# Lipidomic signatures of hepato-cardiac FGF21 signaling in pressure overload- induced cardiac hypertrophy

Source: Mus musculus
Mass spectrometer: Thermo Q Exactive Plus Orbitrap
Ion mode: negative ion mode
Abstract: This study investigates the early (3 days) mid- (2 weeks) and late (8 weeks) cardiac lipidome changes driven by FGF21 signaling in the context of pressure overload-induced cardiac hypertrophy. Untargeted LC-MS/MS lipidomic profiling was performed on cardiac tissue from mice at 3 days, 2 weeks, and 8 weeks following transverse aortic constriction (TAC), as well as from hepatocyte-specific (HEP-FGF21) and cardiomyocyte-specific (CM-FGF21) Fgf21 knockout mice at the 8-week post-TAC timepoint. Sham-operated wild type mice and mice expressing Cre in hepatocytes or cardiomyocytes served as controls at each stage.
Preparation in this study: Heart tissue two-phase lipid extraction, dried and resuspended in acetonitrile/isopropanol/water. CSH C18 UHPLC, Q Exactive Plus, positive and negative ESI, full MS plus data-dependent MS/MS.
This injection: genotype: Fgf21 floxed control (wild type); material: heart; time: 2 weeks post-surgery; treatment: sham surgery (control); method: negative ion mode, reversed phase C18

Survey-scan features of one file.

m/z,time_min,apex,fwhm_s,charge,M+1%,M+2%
549.0381,10.18,6.6e4,30,-,-,-
691.0429,10.18,6.5e4,8,-,-,-
767.2390,10.19,7.8e4,10,1,73,-
419.2577,10.19,7.8e4,18,-,-,-
912.4314,10.20,1.2e5,12,1,64,43
816.6334,10.20,9.8e4,11,-,-,-
527.0350,10.20,7.9e4,16,-,-,-
657.0570,10.20,7.7e4,25,-,-,-
591.0477,10.20,7.3e4,51,-,-,-
637.0332,10.20,6.8e4,11,-,-,-
187.9408,10.20,6.6e4,21,-,-,-
914.4715,10.21,3.3e5,19,-,-,-
159.9743,10.21,3.3e5,5,1,13,-
231.9312,10.21,1.3e5,10,-,-,-
765.8470,10.21,7.8e4,7,1,60,-
559.0415,10.21,7.7e4,23,-,-,-
605.0265,10.21,7.1e4,18,-,-,-
834.5285,10.22,2.8e5,19,1,47,-
810.5666,10.22,9.8e4,11,-,-,-
793.5802,10.22,8.6e4,5,-,-,-
285.0006,10.22,7.5e4,19,-,-,-
584.5266,10.23,3.1e5,9,1,39,-
547.0218,10.23,1.0e5,63,-,-,-
427.0213,10.23,8.3e4,63,-,-,-
911.4321,10.23,7.8e4,10,-,-,-
399.0105,10.23,7.5e4,10,-,-,-
449.0069,10.23,6.8e4,13,-,-,-
842.4651,10.24,7.5e4,14,1,74,-
631.0233,10.24,7.2e4,5,-,-,-
573.0573,10.24,6.4e4,13,-,-,-
801.5655,10.26,3.5e5,11,1,51,-
267.0099,10.26,7.8e4,16,-,-,-
647.0532,10.26,6.8e4,36,-,-,-
381.0200,10.27,9.6e4,21,-,-,-
216.9924,10.27,7.3e4,56,-,-,-
641.0452,10.27,7.2e4,60,-,-,-
331.0227,10.27,7.0e4,13,-,-,-
595.0229,10.28,6.6e4,32,-,-,-
874.4711,10.29,1.1e5,9,1,74,-
617.0257,10.29,8.2e4,10,-,-,-
